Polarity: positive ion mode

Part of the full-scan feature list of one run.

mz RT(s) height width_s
184.978 405 1.0e1 4
112.960 406 1.6e1 6
115.967 407 1.7e1 3
117.959 407 1.4e1 5
113.016 407 1.0e1 3
467.285 407 8.1e0 3
201.014 408 1.3e1 14
241.894 409 1.2e1 4
112.963 410 2.0e1 4
171.997 410 1.3e1 4
142.972 410 9.1e0 4
182.986 411 1.9e1 5
145.933 411 1.4e1 5
169.981 411 1.9e1 10
158.002 411 1.5e1 4
102.094 413 2.1e1 24
117.937 413 9.1e0 6
154.999 414 2.8e1 10
159.970 415 1.9e1 6
112.018 416 3.4e1 13
100.510 416 1.9e1 19
111.522 416 1.0e1 14
115.967 417 2.5e1 17
145.935 417 1.2e1 6
201.009 418 1.5e1 9
113.021 419 1.1e1 5
467.274 419 9.1e0 4
171.999 419 1.7e1 11
185.990 419 8.1e0 6
158.004 420 1.2e1 5
143.961 420 1.6e1 6
126.959 421 7.1e0 6
154.997 422 3.5e1 12
137.987 422 7.8e0 6
115.970 423 2.1e1 5
159.969 423 1.5e1 6
139.990 424 2.1e1 5
467.279 425 1.5e1 4
111.524 425 1.3e1 8
149.959 425 1.1e1 3
112.521 425 8.7e0 2
351.227 427 4.9e1 5
374.300 427 1.6e1 3
195.145 427 5.5e1 5
135.122 427 9.1e0 7
111.986 428 3.1e1 23
182.992 429 1.8e1 9
112.517 429 8.1e0 3
362.150 429 8.1e0 6
100.014 429 8.0e0 4
115.968 430 1.8e1 7
113.021 430 8.4e0 3
497.151 431 2.5e1 6
149.134 431 2.3e1 8
111.992 431 1.9e1 4
159.962 431 1.2e1 4
241.892 431 1.1e1 6
102.012 431 7.1e0 10
117.960 431 9.1e0 4
169.981 432 2.0e1 8
201.012 432 1.4e1 3
156.971 432 1.3e1 6
112.954 432 8.1e0 3
297.226 432 7.1e0 3
195.140 432 5.1e1 6
710.375 432 4.6e1 8
112.522 432 8.1e0 3
266.065 433 4.6e1 4
159.121 433 1.2e1 6
117.965 434 9.1e0 4
100.014 434 8.1e0 3
154.995 435 3.1e1 4
467.283 435 1.0e1 9
114.975 435 9.5e0 4
527.168 435 5.0e1 6
130.009 436 1.0e1 5
126.960 436 9.1e0 10
112.019 437 4.4e1 13
111.985 437 2.9e1 7
241.891 437 1.7e1 7
102.090 437 1.6e1 5
485.303 437 1.1e1 4
113.016 437 8.9e0 3
171.993 438 1.5e1 4
111.522 438 1.4e1 10
149.956 439 9.1e0 11
147.960 439 8.1e0 4
201.014 441 1.5e1 5
165.988 441 9.1e0 3
1463.814 442 8.1e0 5
112.957 443 1.5e1 10
156.970 443 1.3e1 5
467.280 443 1.3e1 6
143.965 444 1.5e1 3
153.988 444 7.5e0 2
140.994 445 1.4e1 6
432.107 445 8.1e0 3
143.958 446 1.4e1 2
114.969 446 1.1e1 5
184.987 446 1.8e1 5
158.007 446 1.3e1 5
100.012 446 8.1e0 5
474.130 446 8.1e0 3
401.188 447 9.1e0 5
186.962 448 4.7e1 18
241.883 448 1.6e1 6
111.984 448 2.8e1 9
171.993 449 1.7e1 9
145.930 449 1.6e1 3
112.961 450 1.5e1 10
100.511 451 2.3e1 18
238.066 451 1.0e1 6
140.970 451 7.1e0 4
717.401 452 1.1e1 4
266.066 452 5.3e1 9
386.183 452 1.3e1 7
366.157 453 5.1e1 11
376.315 453 2.2e1 3
102.093 453 1.8e1 6
113.017 453 7.1e0 7
110.021 453 2.9e1 3
387.177 453 2.5e1 5
133.106 453 1.7e1 3
126.953 453 8.4e0 6
112.516 453 8.1e0 4
140.998 453 7.1e0 5
139.989 454 1.5e1 5
612.308 454 1.4e1 4
159.116 454 1.0e1 6
283.066 455 1.2e1 4
149.136 455 3.3e1 6
172.000 456 1.7e1 6
137.988 456 8.1e0 6
176.977 457 7.1e0 5
387.170 457 3.1e1 3
716.413 457 1.5e1 5
307.094 458 4.7e1 4
271.089 458 3.4e1 4
141.001 458 1.1e1 3
197.156 459 5.1e1 8
267.076 459 2.9e1 9
483.249 459 2.7e1 6
133.104 459 2.5e1 7
135.120 459 2.4e1 5
213.153 459 1.6e1 3
100.010 459 7.1e0 4
112.018 460 4.0e1 31
269.087 461 5.6e1 5
449.289 461 1.4e1 6
198.159 461 8.1e0 6
109.107 461 7.5e0 6
239.074 461 1.5e1 5
268.091 462 2.1e1 6
143.965 462 1.4e1 5
467.286 463 1.7e1 9
159.973 463 1.6e1 6
182.983 464 2.5e1 5
117.958 464 9.1e0 5
271.089 464 4.7e1 4
180.146 464 3.5e1 6
111.985 464 2.3e1 4
139.990 464 2.1e1 7
158.001 464 1.2e1 4
268.080 465 2.0e1 3
121.107 465 1.5e1 8
112.954 465 1.2e1 7
468.287 465 8.1e0 3
269.092 465 5.9e1 5
121.101 465 1.0e1 3
113.017 467 7.1e0 8
154.999 468 2.7e1 6
114.970 468 1.4e1 7
110.020 469 3.1e1 18
111.522 469 1.6e1 3
158.008 470 1.4e1 11
186.959 471 4.9e1 10
241.888 471 1.7e1 13
115.966 472 2.2e1 13
186.964 473 4.8e1 3
283.256 473 1.4e1 6
111.520 473 1.4e1 8
485.311 473 1.2e1 4
550.316 473 4.4e1 13
143.959 473 1.1e1 3
115.969 474 2.2e1 5
155.000 474 3.2e1 8
467.288 475 2.0e1 4
169.988 475 2.0e1 5
102.095 475 1.8e1 19
111.986 476 2.4e1 9
145.933 476 2.1e1 3
171.996 476 1.8e1 10
184.983 476 1.1e1 5
258.894 477 1.3e1 7
169.980 478 2.1e1 9
114.972 478 1.5e1 8
100.015 478 8.1e0 6
551.327 480 1.6e1 3
142.972 480 1.0e1 5
113.017 480 9.1e0 4
